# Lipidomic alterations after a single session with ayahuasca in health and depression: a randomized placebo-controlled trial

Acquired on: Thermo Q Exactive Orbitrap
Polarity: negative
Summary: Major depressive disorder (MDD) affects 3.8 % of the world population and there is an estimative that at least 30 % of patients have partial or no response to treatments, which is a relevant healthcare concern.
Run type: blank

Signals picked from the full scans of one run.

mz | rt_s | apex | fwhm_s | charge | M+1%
262.9532 | 8 | 2.4e5 | 6 | - | -
252.9243 | 8 | 1.9e5 | 9 | - | -
231.0508 | 8 | 1.6e5 | 20 | - | -
334.8432 | 8 | 1.3e5 | 10 | - | -
158.8708 | 8 | 1.3e5 | 4 | - | -
196.9761 | 8 | 1.2e5 | 4 | - | -
135.9709 | 8 | 8.7e4 | 4 | - | -
175.0247 | 9 | 4.7e5 | 6 | - | -
233.0302 | 9 | 1.2e5 | 9 | - | -
234.9136 | 9 | 1.2e5 | 10 | - | -
180.8594 | 9 | 1.1e5 | 8 | - | -
255.0874 | 9 | 1.0e5 | 10 | - | -
213.1131 | 9 | 1.0e5 | 8 | - | -
191.0197 | 10 | 4.2e5 | 8 | - | -
176.8950 | 10 | 3.4e5 | 12 | - | -
217.8537 | 10 | 3.3e5 | 9 | - | -
197.9030 | 10 | 2.7e5 | 15 | - | -
274.8879 | 10 | 1.7e5 | 11 | - | -
412.8402 | 10 | 1.5e5 | 13 | - | -
369.8707 | 10 | 1.4e5 | 17 | - | -
165.0406 | 10 | 1.3e5 | 8 | - | -
167.0713 | 10 | 1.1e5 | 6 | - | -
196.8541 | 10 | 1.1e5 | 5 | - | -
312.8904 | 10 | 1.1e5 | 8 | - | -
145.0141 | 10 | 9.8e4 | 6 | - | -
193.9109 | 10 | 1.6e5 | 8 | - | -
155.1077 | 10 | 1.2e5 | 13 | - | -
147.9465 | 10 | 1.1e5 | 20 | - | -
125.9002 | 11 | 4.2e5 | 13 | - | -
294.8309 | 11 | 3.3e5 | 8 | - | -
290.8937 | 11 | 2.3e5 | 16 | - | -
138.8900 | 11 | 1.8e5 | 13 | - | -
340.7955 | 11 | 1.4e5 | 3 | - | -
257.0518 | 11 | 1.2e5 | 30 | - | -
161.9136 | 12 | 4.0e5 | 13 | - | -
200.1735 | 12 | 1.5e5 | 3 | - | -
194.9180 | 12 | 1.5e5 | 8 | - | -
194.8328 | 12 | 1.5e5 | 15 | - | -
214.8591 | 12 | 1.4e5 | 8 | - | -
334.8634 | 12 | 1.3e5 | 13 | - | -
255.1238 | 12 | 1.2e5 | 8 | - | -
447.8479 | 12 | 1.1e5 | 5 | - | -
127.0764 | 12 | 8.7e4 | 9 | - | -
311.2952 | 12 | 1.5e5 | 6 | - | -
257.1757 | 12 | 9.7e4 | 3 | - | -
194.8969 | 13 | 3.8e5 | 12 | - | -
524.8252 | 13 | 1.9e5 | 13 | - | -
245.0664 | 13 | 1.2e5 | 8 | - | -
143.0349 | 13 | 1.2e5 | 15 | - | -
238.8697 | 13 | 1.2e5 | 5 | - | -
233.1028 | 13 | 9.4e4 | 9 | - | -
194.8983 | 14 | 3.2e5 | 6 | - | -
446.8478 | 14 | 2.7e5 | 15 | - | -
114.9363 | 14 | 2.0e5 | 19 | - | -
294.9424 | 14 | 1.7e5 | 30 | - | -
329.1609 | 14 | 1.4e5 | 5 | - | -
275.8798 | 14 | 2.7e5 | 12 | - | -
370.9228 | 14 | 1.8e5 | 21 | - | -
212.8346 | 14 | 1.6e5 | 13 | - | -
208.9209 | 14 | 1.2e5 | 11 | - | -
276.9682 | 14 | 1.2e5 | 4 | - | -
214.9139 | 14 | 1.1e5 | 11 | - | -
219.0070 | 14 | 1.1e5 | 6 | - | -
303.1449 | 14 | 1.1e5 | 9 | - | -
432.9876 | 15 | 1.6e5 | 19 | - | -
275.9712 | 15 | 1.6e5 | 27 | - | -
348.8655 | 15 | 1.4e5 | 20 | - | -
118.9327 | 15 | 1.2e5 | 13 | - | -
449.0973 | 16 | 1.3e5 | 8 | - | -
111.0201 | 16 | 9.8e4 | 10 | - | -
410.8285 | 16 | 9.7e4 | 5 | - | -
243.0874 | 16 | 8.8e4 | 13 | - | -
573.8041 | 17 | 1.3e5 | 7 | - | -
388.8792 | 17 | 1.2e5 | 4 | - | -
310.9564 | 17 | 1.1e5 | 27 | - | -
163.0400 | 17 | 1.0e5 | 71 | - | -
169.0506 | 17 | 9.6e4 | 12 | - | -
289.1294 | 17 | 8.5e4 | 7 | - | -
818.5843 | 17 | 1.4e5 | 14 | - | -
286.8986 | 17 | 1.4e5 | 6 | - | -
312.9067 | 17 | 1.3e5 | 16 | - | -
523.8402 | 17 | 1.2e5 | 4 | - | -
150.9887 | 17 | 1.1e5 | 7 | - | -
163.0612 | 17 | 9.2e4 | 6 | - | -
203.0926 | 17 | 8.6e4 | 6 | - | -
276.8762 | 17 | 7.8e4 | 5 | - | -
490.8013 | 18 | 2.2e5 | 21 | - | -
360.9484 | 18 | 2.2e5 | 22 | - | -
629.7452 | 18 | 2.1e5 | 23 | - | -
117.0557 | 18 | 1.8e5 | 5 | - | -
334.9383 | 18 | 1.7e5 | 18 | - | -
113.0608 | 18 | 1.3e5 | 17 | - | -
632.7710 | 18 | 1.3e5 | 7 | - | -
241.1807 | 18 | 1.0e5 | 8 | - | -
710.7496 | 18 | 1.0e5 | 10 | - | -
136.9357 | 19 | 1.8e5 | 9 | - | -
446.8617 | 19 | 1.5e5 | 17 | - | -
503.8328 | 19 | 1.1e5 | 6 | - | -
310.8923 | 19 | 1.0e5 | 6 | - | -
347.1710 | 19 | 7.9e4 | 7 | - | -
426.8529 | 19 | 3.8e5 | 17 | - | -
286.9283 | 19 | 2.0e5 | 7 | - | -
214.9686 | 19 | 1.7e5 | 30 | - | -
156.9515 | 19 | 1.6e5 | 24 | - | -
271.8981 | 19 | 1.6e5 | 14 | - | -
331.1397 | 19 | 1.2e5 | 21 | - | -
332.8498 | 19 | 1.2e5 | 19 | - | -
467.2868 | 19 | 9.4e4 | 11 | - | -
210.9394 | 20 | 2.7e5 | 6 | - | -
506.8145 | 20 | 2.5e5 | 14 | - | -
562.9968 | 20 | 1.2e5 | 16 | - | -
283.1914 | 20 | 1.0e5 | 6 | - | -
203.0235 | 20 | 8.9e4 | 8 | - | -
511.8094 | 20 | 8.8e4 | 4 | - | -
172.9656 | 21 | 1.4e5 | 34 | - | -
233.0664 | 21 | 1.2e5 | 9 | - | -
241.0566 | 21 | 1.1e5 | 24 | - | -
345.1555 | 21 | 8.2e4 | 5 | - | -
125.9002 | 22 | 1.9e5 | 5 | - | -
489.2475 | 22 | 1.2e5 | 23 | - | -
329.1605 | 22 | 8.6e4 | 10 | - | -
406.9359 | 22 | 3.9e5 | 21 | - | -
510.8098 | 22 | 3.1e5 | 23 | - | -
408.9328 | 22 | 2.1e5 | 19 | - | -
329.9584 | 22 | 2.1e5 | 13 | - | -
492.8485 | 22 | 2.0e5 | 16 | - | -
425.8556 | 22 | 1.9e5 | 22 | - | -
378.9406 | 22 | 1.4e5 | 3 | - | -
415.8703 | 22 | 1.3e5 | 12 | - | -
298.9659 | 22 | 1.2e5 | 25 | - | -
689.7120 | 22 | 1.2e5 | 19 | - | -
431.8347 | 23 | 4.5e5 | 23 | - | -
237.9503 | 23 | 3.5e5 | 17 | - | -
572.8050 | 23 | 3.1e5 | 25 | - | -
327.1805 | 23 | 1.4e5 | 6 | - | -
598.8203 | 23 | 1.4e5 | 25 | - | -
247.0823 | 23 | 1.2e5 | 8 | - | -
316.8857 | 23 | 1.1e5 | 11 | - | -
241.0720 | 23 | 8.8e4 | 8 | - | -
502.8332 | 24 | 2.0e5 | 21 | - | -
450.8433 | 24 | 1.7e5 | 23 | - | -
766.6895 | 24 | 1.4e5 | 23 | - | -
178.0954 | 24 | 9.9e4 | 6 | - | -
449.0980 | 24 | 9.5e4 | 5 | - | -
632.7714 | 24 | 9.4e4 | 17 | - | -
433.8315 | 24 | 9.0e4 | 4 | - | -
413.8734 | 24 | 2.5e5 | 22 | - | -
630.7437 | 24 | 2.0e5 | 13 | - | -
218.9632 | 24 | 1.9e5 | 32 | - | -
610.7894 | 24 | 1.7e5 | 15 | - | -
295.8877 | 24 | 1.5e5 | 24 | - | -
112.0015 | 24 | 1.0e5 | 4 | - | -
359.9510 | 24 | 9.6e4 | 6 | - | -
168.0233 | 24 | 9.5e4 | 31 | - | -
173.1182 | 25 | 1.6e5 | 16 | - | -
359.1709 | 25 | 1.6e5 | 30 | - | -
172.9500 | 25 | 1.4e5 | 16 | - | -
470.8280 | 25 | 1.1e5 | 22 | - | -
491.8514 | 25 | 9.5e4 | 7 | - | -
568.8281 | 26 | 1.6e5 | 15 | - | -
350.8720 | 26 | 1.6e5 | 15 | - | -
550.8596 | 26 | 1.4e5 | 19 | - | -
315.9350 | 26 | 1.4e5 | 16 | - | -
296.9198 | 26 | 1.2e5 | 7 | - | -
241.1810 | 26 | 1.1e5 | 5 | - | -
175.9542 | 26 | 1.0e5 | 8 | - | -
767.6896 | 26 | 9.9e4 | 7 | - | -
584.7919 | 26 | 9.4e4 | 4 | - | -
227.0925 | 26 | 9.3e4 | 11 | - | -
472.8825 | 26 | 8.0e4 | 4 | - | -
470.8849 | 26 | 2.8e5 | 16 | - | -
452.8729 | 26 | 1.4e5 | 18 | - | -
484.9133 | 26 | 1.2e5 | 11 | - | -
507.8146 | 26 | 1.0e5 | 10 | - | -
412.8244 | 27 | 3.6e5 | 21 | - | -
625.8397 | 27 | 1.2e5 | 10 | - | -
229.1443 | 27 | 1.1e5 | 19 | - | -
243.1599 | 27 | 1.0e5 | 17 | - | -
472.8427 | 27 | 9.9e4 | 14 | - | -
612.7863 | 27 | 9.1e4 | 7 | - | -
183.0047 | 27 | 8.1e4 | 16 | - | -
509.8120 | 28 | 4.3e5 | 21 | - | -
494.8278 | 28 | 1.7e5 | 29 | - | -
511.8088 | 28 | 9.3e4 | 7 | - | -
490.8511 | 29 | 3.5e5 | 18 | - | -
435.8608 | 29 | 2.0e5 | 31 | - | -
353.8569 | 29 | 1.9e5 | 23 | - | -
519.2398 | 29 | 1.6e5 | 26 | - | -
259.1187 | 29 | 1.1e5 | 8 | - | -
187.1340 | 29 | 9.9e4 | 18 | - | -
354.8538 | 29 | 9.7e4 | 11 | - | -
808.6460 | 29 | 9.6e4 | 14 | - | -
241.1445 | 29 | 8.8e4 | 21 | - | -
631.7426 | 29 | 8.4e4 | 11 | - | -
192.9586 | 29 | 8.2e4 | 15 | - | -
574.8023 | 29 | 8.2e4 | 4 | - | -
547.8627 | 29 | 3.5e5 | 13 | - | -
394.8630 | 29 | 1.6e5 | 16 | - | -
276.9683 | 29 | 1.3e5 | 23 | - | -
405.2860 | 29 | 1.2e5 | 16 | - | -
253.2172 | 29 | 1.1e5 | 24 | - | -
431.2282 | 29 | 9.0e4 | 6 | - | -
432.8321 | 30 | 3.1e5 | 25 | - | -
376.9438 | 30 | 2.4e5 | 14 | - | -
413.8235 | 30 | 1.3e5 | 25 | - | -
392.8507 | 30 | 1.1e5 | 7 | - | -
182.9499 | 30 | 9.8e4 | 16 | - | -
188.8975 | 31 | 4.5e5 | 18 | - | -
471.8824 | 31 | 1.7e5 | 10 | - | -
436.8581 | 31 | 1.4e5 | 14 | - | -
529.8519 | 31 | 1.3e5 | 11 | - | -
229.1081 | 31 | 1.1e5 | 4 | - | -
414.8211 | 31 | 1.0e5 | 8 | - | -
259.0823 | 31 | 8.1e4 | 5 | - | -
451.8748 | 32 | 3.5e5 | 14 | - | -
548.8620 | 32 | 1.4e5 | 13 | - | -
354.9454 | 32 | 8.8e4 | 4 | - | -
155.0082 | 32 | 8.5e4 | 19 | - | -
768.6872 | 32 | 8.5e4 | 5 | - | -
301.1653 | 32 | 8.1e4 | 11 | - | -
230.9347 | 32 | 1.9e5 | 16 | - | -
690.7099 | 32 | 1.1e5 | 14 | - | -
150.9887 | 32 | 9.6e4 | 28 | - | -
458.0100 | 33 | 1.6e5 | 14 | - | -
818.5821 | 33 | 8.4e4 | 6 | - | -
169.0506 | 33 | 8.0e4 | 14 | - | -
375.8939 | 34 | 2.4e5 | 34 | - | -
125.9002 | 34 | 1.8e5 | 7 | - | -
223.7981 | 34 | 9.8e4 | 5 | - | -
573.8049 | 34 | 9.4e4 | 12 | - | -
307.9932 | 34 | 4.3e5 | 24 | - | -
433.9549 | 34 | 2.3e5 | 12 | - | -
385.9702 | 34 | 2.1e5 | 19 | - | -
512.8381 | 34 | 2.1e5 | 31 | - | -
327.1806 | 34 | 8.2e4 | 11 | - | -
141.0109 | 35 | 1.8e5 | 5 | - | -
357.9746 | 35 | 1.3e5 | 12 | - | -
452.0721 | 35 | 1.3e5 | 8 | - | -
251.9808 | 35 | 1.1e5 | 18 | - | -
175.9541 | 36 | 1.0e5 | 8 | - | -
257.1396 | 36 | 9.6e4 | 10 | - | -
271.2282 | 36 | 8.0e4 | 10 | - | -
172.9518 | 37 | 1.3e5 | 6 | - | -
470.2798 | 37 | 1.1e5 | 8 | - | -
375.1658 | 37 | 8.6e4 | 9 | - | -
130.9921 | 37 | 4.2e5 | 13 | - | -
190.8945 | 37 | 2.7e5 | 18 | - | -
140.9128 | 37 | 2.3e5 | 54 | - | -
546.2588 | 37 | 2.0e5 | 16 | 1 | 40
332.8838 | 38 | 1.7e5 | 52 | - | -
142.9097 | 38 | 1.5e5 | 19 | - | -
172.9509 | 39 | 1.2e5 | 19 | - | -
283.0286 | 39 | 8.7e4 | 5 | - | -
139.0231 | 39 | 9.2e4 | 17 | - | -
219.0073 | 39 | 8.3e4 | 14 | - | -
227.0530 | 39 | 8.3e4 | 7 | - | -
141.0611 | 40 | 1.5e5 | 8 | - | -
240.9451 | 41 | 9.2e4 | 10 | - | -
336.0397 | 41 | 8.4e4 | 3 | - | -
297.0078 | 42 | 9.8e4 | 13 | - | -
165.8942 | 43 | 8.9e4 | 7 | - | -
195.9997 | 44 | 4.4e5 | 3 | - | -
126.9050 | 44 | 4.1e5 | 5 | - | -
248.9992 | 44 | 2.2e5 | 3 | - | -
170.9846 | 44 | 2.2e5 | 3 | - | -
415.8866 | 44 | 1.4e5 | 30 | - | -
117.0557 | 44 | 1.1e5 | 52 | - | -
283.9092 | 45 | 4.6e5 | 4 | - | -
361.9210 | 45 | 2.4e5 | 4 | - | -
140.9863 | 45 | 2.3e5 | 6 | - | -
201.9969 | 45 | 1.8e5 | 7 | - | -
283.9179 | 45 | 1.7e5 | 4 | - | -
274.8967 | 45 | 1.3e5 | 6 | - | -
601.3220 | 45 | 1.3e5 | 5 | - | -
299.1499 | 45 | 1.1e5 | 15 | - | -
159.9755 | 45 | 9.4e4 | 15 | - | -
171.0200 | 45 | 8.3e4 | 8 | - | -
389.2908 | 45 | 8.2e4 | 10 | - | -
131.0349 | 45 | 3.5e5 | 5 | - | -
117.0193 | 45 | 3.5e5 | 5 | - | -
210.9214 | 45 | 3.4e5 | 3 | - | -
196.9656 | 45 | 2.9e5 | 4 | - | -
364.9509 | 45 | 2.8e5 | 5 | - | -
244.9501 | 45 | 2.7e5 | 6 | - | -
260.8727 | 45 | 2.5e5 | 4 | - | -
698.9577 | 45 | 2.5e5 | 4 | - | -
115.0037 | 45 | 2.5e5 | 5 | - | -
225.9804 | 45 | 2.2e5 | 4 | - | -
110.5716 | 45 | 1.7e5 | 4 | - | -
167.0712 | 45 | 1.3e5 | 8 | - | -
314.8885 | 45 | 1.3e5 | 5 | - | -
223.0283 | 45 | 1.2e5 | 15 | - | -
345.1551 | 45 | 1.1e5 | 17 | - | -
303.1449 | 45 | 1.1e5 | 11 | - | -
142.0565 | 45 | 1.0e5 | 12 | - | -
301.1291 | 45 | 9.9e4 | 30 | - | -
186.9293 | 45 | 9.4e4 | 4 | - | -
285.2072 | 45 | 9.0e4 | 21 | - | -
333.1549 | 45 | 8.4e4 | 6 | - | -
374.9071 | 45 | 8.2e4 | 6 | - | -
194.9398 | 46 | 1.7e5 | 6 | - | -
378.0581 | 46 | 1.5e5 | 11 | - | -
113.0244 | 46 | 1.4e5 | 10 | - | -
122.0328 | 46 | 1.2e5 | 9 | - | -
213.0769 | 46 | 1.0e5 | 40 | - | -
374.9486 | 46 | 9.5e4 | 25 | - | -
141.0558 | 46 | 8.8e4 | 17 | - | -
144.0276 | 47 | 4.5e5 | 4 | - | -
181.0506 | 47 | 1.2e5 | 7 | - | -
140.9985 | 47 | 8.6e4 | 15 | - | -
148.9701 | 47 | 4.7e5 | 283 | - | -
181.0094 | 47 | 2.8e5 | 27 | - | -
315.1450 | 47 | 2.2e5 | 5 | - | -
246.9940 | 47 | 1.2e5 | 7 | - | -
227.0924 | 47 | 1.2e5 | 6 | - | -
143.0349 | 47 | 1.1e5 | 45 | - | -
244.0435 | 47 | 1.0e5 | 4 | - | -
146.9183 | 47 | 8.6e4 | 14 | - | -
225.0242 | 47 | 8.0e4 | 10 | - | -
146.9600 | 48 | 3.2e5 | 18 | - | -
276.9429 | 49 | 3.5e5 | 36 | - | -
197.9631 | 49 | 3.3e5 | 48 | - | -
478.9336 | 49 | 2.1e5 | 35 | - | -
469.0289 | 49 | 1.8e5 | 13 | - | -
297.0079 | 49 | 1.6e5 | 31 | - | -
327.1431 | 49 | 1.3e5 | 7 | - | -
388.0293 | 49 | 1.1e5 | 16 | - | -
319.0336 | 49 | 9.7e4 | 19 | - | -
616.8226 | 49 | 9.5e4 | 18 | - | -
183.0046 | 49 | 8.4e4 | 9 | - | -
327.0003 | 49 | 8.3e4 | 43 | - | -
173.1181 | 50 | 1.5e5 | 20 | - | -
149.0607 | 50 | 1.2e5 | 9 | - | -
287.1500 | 50 | 1.1e5 | 7 | - | -
389.1815 | 50 | 8.2e4 | 15 | - | -
228.1605 | 50 | 1.5e5 | 6 | - | -
229.1442 | 50 | 8.7e4 | 16 | - | -
141.0611 | 51 | 3.0e5 | 36 | - | -
309.1709 | 51 | 1.5e5 | 4 | - | -
431.2282 | 51 | 8.3e4 | 7 | - | -
473.2753 | 52 | 4.7e5 | 5 | 1 | 19
336.9096 | 52 | 3.5e5 | 41 | - | -
474.8537 | 52 | 2.4e5 | 56 | - | -
418.9670 | 52 | 2.2e5 | 37 | - | -
269.1311 | 52 | 1.9e5 | 4 | - | -
263.0125 | 52 | 1.3e5 | 20 | - | -
500.9158 | 52 | 1.3e5 | 25 | - | -
186.1134 | 52 | 1.1e5 | 7 | - | -
463.0122 | 52 | 1.1e5 | 24 | - | -
628.7459 | 52 | 9.3e4 | 15 | - | -
364.9282 | 52 | 8.3e4 | 7 | - | -
537.3466 | 52 | 8.1e4 | 7 | - | -
415.2338 | 52 | 7.9e4 | 5 | - | -
224.0233 | 53 | 3.1e5 | 39 | - | -
358.9452 | 53 | 2.9e5 | 28 | - | -
418.9126 | 53 | 2.6e5 | 32 | - | -
236.1053 | 53 | 2.4e5 | 5 | - | -
291.0075 | 53 | 2.3e5 | 25 | - | -
221.1545 | 53 | 2.0e5 | 4 | - | -
378.1529 | 53 | 1.4e5 | 4 | - | -
114.9362 | 53 | 1.3e5 | 13 | - | -
169.9359 | 53 | 9.2e4 | 12 | - | -
217.1081 | 53 | 8.7e4 | 20 | - | -
239.1288 | 53 | 3.7e5 | 5 | - | -
375.1785 | 53 | 3.5e5 | 5 | - | -
759.4645 | 53 | 3.0e5 | 4 | 1 | 41
195.1390 | 53 | 1.3e5 | 4 | - | -
176.9836 | 53 | 1.1e5 | 24 | - | -
165.8943 | 53 | 8.0e4 | 9 | - | -
209.0042 | 54 | 3.4e5 | 27 | - | -
310.9563 | 54 | 8.3e4 | 7 | - | -
230.0281 | 55 | 1.7e5 | 31 | - | -
397.9305 | 55 | 1.3e5 | 33 | - | -
377.0853 | 55 | 1.2e5 | 4 | - | -
398.9271 | 55 | 8.9e4 | 9 | - | -
144.0276 | 55 | 3.7e5 | 4 | - | -
404.1046 | 55 | 1.8e5 | 4 | - | -
345.0153 | 55 | 1.1e5 | 31 | - | -
341.1086 | 55 | 9.3e4 | 3 | - | -
818.5834 | 55 | 8.4e4 | 9 | - | -
414.8868 | 56 | 4.3e5 | 43 | - | -
141.0243 | 56 | 2.6e5 | 60 | - | -
467.3119 | 56 | 1.9e5 | 9 | - | -
534.8200 | 56 | 1.2e5 | 18 | - | -
242.0515 | 56 | 1.2e5 | 4 | - | -
245.1028 | 56 | 1.0e5 | 16 | - | -
178.0954 | 56 | 9.1e4 | 3 | - | -
494.8277 | 56 | 8.8e4 | 28 | - | -
215.0328 | 57 | 2.9e5 | 5 | - | -
125.9001 | 57 | 1.8e5 | 18 | - | -
701.4111 | 57 | 9.8e4 | 3 | - | -
217.0296 | 57 | 9.6e4 | 5 | - | -
468.3074 | 57 | 8.5e4 | 22 | - | -
265.1479 | 58 | 4.2e5 | 5 | - | -
140.9730 | 58 | 3.0e5 | 10 | - | -
449.0977 | 58 | 9.5e4 | 6 | - | -
134.8652 | 58 | 9.3e4 | 12 | - | -
146.9181 | 58 | 9.3e4 | 52 | - | -
350.1251 | 58 | 8.4e4 | 7 | - | -
277.1808 | 58 | 4.6e5 | 4 | - | -
